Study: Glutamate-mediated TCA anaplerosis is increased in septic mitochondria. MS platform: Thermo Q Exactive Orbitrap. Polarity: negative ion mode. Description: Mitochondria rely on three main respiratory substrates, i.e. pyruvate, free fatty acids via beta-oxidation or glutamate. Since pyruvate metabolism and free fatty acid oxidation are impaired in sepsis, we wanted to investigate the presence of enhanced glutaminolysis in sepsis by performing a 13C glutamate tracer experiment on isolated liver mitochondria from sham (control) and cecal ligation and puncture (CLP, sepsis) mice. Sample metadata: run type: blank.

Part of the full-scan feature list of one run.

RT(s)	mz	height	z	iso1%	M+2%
2042	286.974	2.0e5	-	-	-
2042	405.261	1.3e5	-	-	-
2043	365.268	2.7e6	1	23	-
2043	447.272	1.1e6	1	25	-
2043	200.946	5.0e5	-	-	-
2043	249.034	2.2e5	-	-	-
2043	371.031	1.6e5	-	-	-
2043	368.243	1.2e5	-	-	-
2044	487.264	2.6e5	1	25	-
2044	96.960	1.7e6	-	-	-
2044	113.022	1.6e6	-	-	-
2044	241.106	1.0e6	-	-	-
2044	526.461	4.3e5	-	-	-
2044	501.280	1.4e5	-	-	-
2044	502.416	1.2e5	-	-	-
2045	181.010	8.3e5	-	-	-
2045	185.044	5.1e5	-	-	-
2045	227.091	1.8e5	-	-	-
2045	171.028	1.8e5	-	-	-
2045	213.075	1.5e5	-	-	-
2045	282.949	4.7e5	-	-	-
2045	357.014	3.1e5	-	-	-
2045	351.252	1.7e5	-	-	-
2045	441.013	1.3e5	-	-	-
2045	260.995	1.3e5	-	-	-
2045	404.945	1.2e5	-	-	-
2045	530.278	1.2e5	-	-	-
2045	318.025	1.2e5	-	-	-
2046	275.011	3.8e5	-	-	-
2046	331.037	2.6e5	-	-	-
2046	288.990	1.9e5	-	-	-
2046	291.045	1.8e5	-	-	-
2046	527.464	1.4e5	-	-	-
2046	433.256	1.2e5	-	-	-
2046	368.978	1.1e5	-	-	-
2047	235.018	4.2e5	-	-	-
2047	342.998	3.0e5	-	-	-
2047	221.003	1.4e5	-	-	-
2047	386.012	1.2e5	-	-	-
2047	317.021	1.1e6	-	-	-
2047	246.982	5.4e5	-	-	-
2047	328.985	3.0e5	-	-	-
2047	364.952	3.0e5	-	-	-
2047	541.013	1.3e5	-	-	-
2047	483.008	1.1e5	-	-	-
2047	361.011	1.1e5	-	-	-
2048	529.275	3.6e5	-	-	-
2048	413.041	2.3e5	-	-	-
2048	569.268	1.4e5	-	-	-
2048	452.997	1.3e5	-	-	-
2048	446.956	1.2e5	-	-	-
2048	425.002	2.3e5	-	-	-
2048	370.993	2.2e5	-	-	-
2049	303.006	1.1e6	-	-	-
2049	681.020	1.2e5	-	-	-
2049	439.018	1.5e5	-	-	-
2049	401.004	1.2e5	-	-	-
2050	116.973	5.3e5	-	-	-
2050	251.052	3.3e5	-	-	-
2050	267.047	1.1e5	-	-	-
2051	127.001	2.0e6	1	4	-
2051	169.049	1.3e6	-	-	-
2051	413.004	6.0e5	-	-	-
2051	373.048	4.4e5	-	-	-
2051	323.110	2.2e5	-	-	-
2051	248.998	2.2e5	-	-	-
2051	611.278	2.0e5	-	-	-
2051	426.998	1.9e5	-	-	-
2051	118.970	1.7e5	-	-	-
2051	528.959	1.3e5	-	-	-
2051	242.110	1.2e5	-	-	-
2051	385.009	1.4e6	-	-	-
2051	443.015	2.7e5	-	-	-
2051	387.005	1.3e5	-	-	-
2052	263.013	2.0e6	1	8	-
2052	277.029	8.5e5	-	-	-
2052	467.013	7.7e5	-	-	-
2052	399.025	6.4e5	-	-	-
2052	331.001	6.1e5	-	-	-
2052	143.992	4.3e5	-	-	-
2052	525.018	4.1e5	-	-	-
2052	157.012	3.1e5	-	-	-
2052	320.972	1.8e5	-	-	-
2052	509.002	1.5e5	-	-	-
2052	501.020	1.3e5	-	-	-
2052	305.002	1.2e5	-	-	-
2052	359.032	8.7e5	-	-	-
2052	469.009	5.2e5	1	15	-
2052	583.024	3.2e5	1	14	-
2052	455.051	3.2e5	-	-	-
2052	410.989	2.7e5	-	-	-
2052	633.014	2.3e5	-	-	-
2052	481.028	2.2e5	-	-	-
2053	551.011	4.2e5	1	16	-
2053	607.021	3.2e5	-	-	-
2053	747.027	3.2e5	-	-	-
2053	665.026	2.9e5	-	-	-
2053	677.062	2.0e5	-	-	-
2053	495.007	4.1e5	-	-	-
2053	549.016	3.4e5	-	-	-
2053	492.992	2.4e5	-	-	-
2053	349.050	1.6e5	-	-	-
2053	402.975	1.4e5	-	-	-
2053	693.280	1.4e5	-	-	-
2053	483.046	1.4e5	-	-	-
2053	450.981	1.1e5	-	-	-
2054	441.036	5.5e5	1	13	-
2054	485.026	4.9e5	-	-	-
2054	689.023	2.0e5	-	-	-
2054	537.054	1.9e5	-	-	-
2054	403.022	1.5e5	-	-	-
2054	635.016	1.5e5	-	-	-
2054	498.065	1.2e5	-	-	-
2055	333.055	6.5e5	-	-	-
2055	428.023	5.1e5	1	21	12
2055	347.012	4.8e5	-	-	-
2055	429.016	4.7e5	1	13	-
2055	141.014	3.8e5	-	-	-
2055	691.018	2.4e5	1	22	-
2055	595.060	2.4e5	-	-	-
2055	513.057	1.9e5	-	-	-
2055	773.020	1.9e5	-	-	-
2055	605.041	1.7e5	-	-	-
2055	401.043	1.3e5	-	-	-
2055	360.035	1.2e5	-	-	-
2055	829.028	2.9e5	-	-	-
2055	553.013	1.3e5	-	-	-
2056	415.059	8.4e5	1	16	-
2056	510.027	3.6e5	1	26	49
2056	574.995	2.6e5	-	-	-
2056	577.011	2.3e5	-	-	-
2056	631.018	1.3e5	-	-	-
2056	911.029	2.1e5	-	-	-
2056	619.057	1.2e5	-	-	-
2057	511.019	1.1e6	1	16	-
2057	497.062	7.2e5	-	-	-
2057	523.039	3.8e5	1	16	-
2057	405.113	2.1e5	-	-	-
2057	650.034	2.0e5	1	26	-
2057	855.021	1.8e5	-	-	-
2057	487.116	1.7e5	-	-	-
2057	881.018	1.4e5	-	-	-
2058	717.017	1.7e5	-	-	-
2058	509.023	2.8e6	-	-	-
2058	591.026	1.6e6	1	17	69
2058	567.029	1.0e6	1	16	-
2058	537.018	1.0e6	-	-	-
2058	673.028	7.3e5	1	18	-
2058	757.025	5.8e5	-	-	-
2058	661.067	4.9e5	-	-	-
2058	307.028	2.8e5	-	-	-
2058	431.054	2.1e5	-	-	-
2058	799.044	1.5e5	-	-	-
2058	993.030	1.5e5	-	-	-
2058	390.002	1.2e5	-	-	-
2059	731.033	1.2e6	1	19	-
2059	649.031	1.0e6	-	-	-
2059	813.034	8.7e5	1	23	8
2059	895.035	5.7e5	1	29	-
2059	743.069	3.4e5	-	-	-
2059	656.997	2.7e5	-	-	-
2059	825.070	2.3e5	1	32	-
2059	444.986	2.2e5	-	-	-
2059	374.015	1.9e5	-	-	-
2059	865.025	1.8e5	-	-	-
2059	456.018	1.8e5	-	-	-
2059	937.021	1.7e5	-	-	-
2059	759.063	1.7e5	-	-	-
2059	1003.027	1.6e5	-	-	-
2059	661.008	1.3e5	-	-	-
2059	387.014	1.3e5	-	-	-
2059	687.042	1.3e5	-	-	-
2059	841.064	1.1e5	-	-	-
2059	659.013	1.1e5	-	-	-
2059	143.021	5.4e5	-	-	-
2059	471.035	4.2e5	-	-	-
2059	362.982	3.0e5	-	-	-
2059	821.000	1.6e5	-	-	-
2060	717.043	2.4e5	-	-	-
2060	538.022	1.7e5	-	-	-
2060	799.017	1.5e5	-	-	-
2060	225.025	1.4e5	-	-	-
2060	387.040	1.3e5	-	-	-
2061	879.040	1.2e6	1	25	9
2061	579.065	5.5e5	1	22	-
2061	839.027	4.7e5	1	25	-
2061	977.035	4.2e5	1	29	-
2061	921.027	3.5e5	-	-	-
2061	755.030	2.8e5	1	25	-
2061	70.340	2.4e5	-	-	-
2061	79.452	1.7e5	-	-	-
2061	70.339	1.2e5	-	-	-
2061	928.038	1.2e5	2	79	-
2062	797.039	2.2e6	1	23	-
2062	675.024	8.9e5	1	19	7
2062	961.041	8.8e5	1	23	-
2062	1043.041	3.1e5	1	35	-
2062	526.989	2.0e5	-	-	-
2062	758.029	1.5e5	-	-	-
2062	619.021	7.1e5	1	18	-
2062	907.070	1.3e5	1	44	-
2063	716.041	8.8e5	-	-	-
2063	701.023	6.3e5	1	22	-
2063	783.024	3.1e5	1	23	-
2063	738.999	2.0e5	1	29	-
2063	947.025	1.7e5	1	31	42
2063	920.040	1.3e5	-	-	-
2063	887.037	1.2e5	-	-	-
2063	837.031	1.4e5	1	67	-
2063	969.037	1.3e5	-	-	-
2064	387.015	1.4e5	-	-	-
2065	141.014	3.7e5	-	-	-
2067	455.015	1.2e6	-	-	-
2067	608.992	1.5e5	-	-	-
2067	364.980	1.2e5	-	-	-
2070	373.011	1.7e6	-	-	-
2071	141.014	3.5e5	-	-	-
2071	280.979	1.6e5	-	-	-
2072	579.006	1.5e5	-	-	-
2073	291.008	1.0e6	-	-	-
2073	209.005	4.4e5	-	-	-
2076	497.003	1.6e5	-	-	-
2077	345.016	1.8e6	-	-	-
2078	690.995	1.2e5	-	-	-
2078	813.013	1.2e5	-	-	-
2079	731.011	1.9e5	-	-	-
2080	442.994	1.5e5	-	-	-
2080	358.996	1.1e5	-	-	-
2080	485.005	6.4e5	1	16	7
2080	320.998	3.9e5	1	10	-
2080	649.010	3.0e5	1	20	-
2080	360.990	1.1e5	-	-	-
2081	567.008	4.3e5	1	16	8
2081	470.989	1.3e5	-	-	-
2082	403.001	7.7e5	1	12	-
2084	388.985	1.3e5	-	-	-
2084	156.991	6.0e5	-	-	-
2088	141.020	1.9e5	-	-	-
2090	115.921	2.2e6	-	-	-
2090	299.007	2.8e5	-	-	-
2090	489.024	1.1e5	-	-	-
2091	217.004	2.7e6	-	-	-
2091	611.042	2.2e5	1	32	14
2091	407.021	1.7e5	1	17	-
2091	325.017	1.6e5	-	-	-
2091	693.044	1.3e5	1	31	-
2092	447.036	1.8e6	1	19	13
2092	529.039	6.0e5	1	19	12
2092	515.024	1.5e5	1	22	-
2093	433.020	4.5e5	1	19	16
2093	229.057	1.7e5	-	-	-
2093	365.033	2.5e6	1	10	14
2093	159.015	3.6e5	1	16	50
2093	671.050	2.0e5	1	41	18
2094	343.038	1.9e6	1	22	25
2094	187.010	1.4e6	1	12	2
2094	507.045	8.0e5	1	35	29
2094	425.041	5.5e5	1	27	28
2094	301.027	4.6e5	1	22	22
2094	269.014	4.5e5	1	13	-
2094	284.030	4.3e5	-	-	-
2094	173.031	4.0e5	1	14	16
2094	351.017	4.0e5	1	10	-
2094	589.048	3.9e5	1	36	28
2094	157.036	2.8e5	1	13	13
2094	176.981	2.6e5	-	-	-
2094	329.022	2.6e5	-	-	-
2094	236.993	1.5e5	-	-	-
2094	465.034	1.4e5	1	25	87
2094	178.979	1.2e5	-	-	-
2094	493.029	1.8e5	1	31	-
2094	383.031	1.4e5	1	25	52
2095	201.031	1.3e5	-	-	-
2096	174.002	4.5e5	-	-	-
2096	605.025	1.5e5	-	-	-
2097	523.022	2.7e5	1	25	-
2097	359.015	7.5e5	-	-	-
2097	441.019	3.6e5	1	16	14
2100	189.980	3.5e5	-	-	-
2100	463.014	2.8e5	-	-	-
2100	374.993	2.6e5	-	-	-
2101	381.010	6.6e5	1	14	-
2101	219.008	1.5e5	-	-	-
2101	545.016	1.4e5	1	18	-
2101	366.995	1.1e5	-	-	-
2102	300.010	1.3e5	1	25	-
2104	299.007	1.5e6	-	-	-
2104	202.988	8.0e5	1	6	-
2104	189.008	4.7e5	-	-	-
2104	99.926	4.4e5	-	-	-
2104	231.979	3.4e5	1	8	-
2104	220.996	3.1e5	-	-	-
2104	192.959	1.7e5	-	-	-
2104	284.991	1.7e5	-	-	-
2104	174.993	1.4e5	-	-	-
2104	132.924	1.4e5	-	-	-
2107	130.944	6.2e5	-	-	-
2109	316.980	2.4e5	1	14	-
2109	115.921	2.6e6	-	-	-
2109	234.976	1.8e6	1	7	38
2109	398.983	1.4e5	-	-	-
2109	113.926	1.2e5	-	-	-
2110	100.934	5.2e5	-	-	-
2110	141.020	1.2e5	-	-	-
2111	116.921	3.2e5	-	-	-
2117	115.921	2.4e6	-	-	-
2126	115.921	2.1e6	-	-	-
2129	115.921	2.4e6	-	-	-
2130	116.929	8.4e5	-	-	-
2140	99.009	1.3e5	-	-	-
2143	115.921	1.7e6	-	-	-
2146	115.921	1.7e6	-	-	-
2149	299.007	3.2e5	-	-	-
2156	115.921	1.7e6	-	-	-
2161	115.921	1.5e6	-	-	-
2161	99.009	1.2e5	-	-	-
2164	99.009	1.4e5	-	-	-
2168	115.921	1.6e6	-	-	-
2168	116.929	8.0e5	-	-	-
2177	115.921	1.5e6	-	-	-
2177	99.009	1.6e5	-	-	-
2199	116.929	8.3e5	-	-	-
